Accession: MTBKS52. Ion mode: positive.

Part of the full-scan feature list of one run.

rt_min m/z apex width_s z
17.25 620.557 1.1e2 7 1
17.25 566.521 8.8e1 13 -
17.26 650.603 9.1e1 8 -
17.27 821.472 8.4e1 4 1
17.28 604.529 9.7e1 17 -
17.28 592.528 1.0e2 3 -
17.31 621.388 4.4e2 15 1
17.31 580.533 1.1e2 11 -
17.31 622.576 1.1e2 13 -
17.32 634.568 1.1e2 11 -
17.33 594.553 1.1e2 31 -
17.34 620.564 1.1e2 7 -
17.35 646.571 9.3e1 32 -
17.35 568.534 8.4e1 16 -
17.36 596.565 8.4e1 4 -
17.37 226.946 1.2e2 21 -
17.38 580.540 9.6e1 4 -
17.39 664.604 8.3e1 7 -
17.40 634.577 1.1e2 12 1
17.43 793.490 1.8e2 3 -
17.44 797.452 3.8e3 3 1
17.44 792.498 4.1e2 3 -
17.44 771.403 4.0e2 3 1
17.44 821.469 3.3e2 6 1
17.44 731.379 2.8e2 3 -
17.44 865.432 2.6e2 3 1
17.44 753.341 1.4e2 3 -
17.44 1021.550 1.2e2 5 -
17.45 691.352 1.9e2 4 -
17.45 608.560 1.1e2 33 -
17.45 580.532 9.7e1 16 -
17.47 676.621 8.6e1 4 -
17.48 648.591 1.2e2 26 -
17.49 620.559 1.0e2 18 -
17.50 624.584 8.6e1 12 -
17.50 632.561 9.0e1 20 -
17.51 606.548 1.2e2 37 -
17.51 636.589 1.0e2 41 -
17.51 610.573 9.5e1 23 -
17.51 566.518 9.3e1 13 1
17.51 604.528 8.6e1 19 -
17.52 650.595 9.4e1 10 -
17.54 594.544 1.1e2 11 1
17.54 552.500 9.1e1 6 1
17.56 634.573 1.0e2 20 -
17.56 596.556 9.0e1 17 -
17.56 662.604 8.6e1 8 1
17.61 467.070 8.9e2 3 1
17.61 144.983 2.9e2 5 -
17.61 103.962 9.2e1 5 -
17.61 146.981 1.6e2 5 -
17.62 265.953 1.2e2 15 -
17.67 430.888 2.9e2 11 -
17.68 158.964 1.6e2 13 -
17.69 226.945 3.6e2 13 -
17.69 770.786 1.8e2 9 -
17.69 498.870 1.4e2 11 -
17.69 906.744 9.9e1 11 1
17.71 702.806 1.7e2 10 -
17.71 362.909 1.6e2 12 -
17.71 974.722 1.1e2 10 -
17.72 566.848 1.6e2 10 -
17.72 634.828 1.6e2 11 -
17.72 838.765 1.3e2 11 -
17.72 632.552 8.6e1 8 -
17.75 620.563 8.7e1 6 -
17.77 650.596 8.5e1 10 -
17.77 594.557 9.2e1 8 -
17.77 636.582 8.9e1 2 -
17.77 648.585 8.6e1 13 -
17.79 622.579 9.4e1 7 -
17.81 146.983 2.1e2 4 -
17.81 486.790 2.0e2 2 -
17.83 149.955 2.4e2 2 -
17.83 299.873 1.8e2 3 -
17.83 115.970 1.3e2 3 -
17.83 153.954 1.2e2 3 -
17.83 223.982 1.2e2 5 -
17.83 467.242 1.0e2 3 -
17.83 102.036 9.3e1 2 -
17.83 182.963 2.7e2 4 -
17.83 284.896 9.5e1 4 -
17.88 241.875 4.9e2 7 -
17.88 313.802 1.1e2 3 -
17.88 341.795 9.1e1 3 -
17.88 353.819 8.3e1 3 -
17.89 213.885 1.0e2 6 -
17.93 303.873 8.5e1 8 -
17.94 158.960 4.4e2 19 -
17.94 154.989 1.7e2 17 -
17.94 182.979 1.6e2 5 -
17.96 111.982 1.0e2 16 -
17.97 130.969 2.8e2 19 -
17.98 128.955 1.9e2 18 -
17.98 110.022 1.9e2 14 -
18.01 234.942 8.8e1 8 -
18.06 113.964 5.8e2 30 -
18.16 141.957 5.9e2 50 -
18.17 258.878 1.3e2 19 -
18.18 246.857 1.3e2 15 -
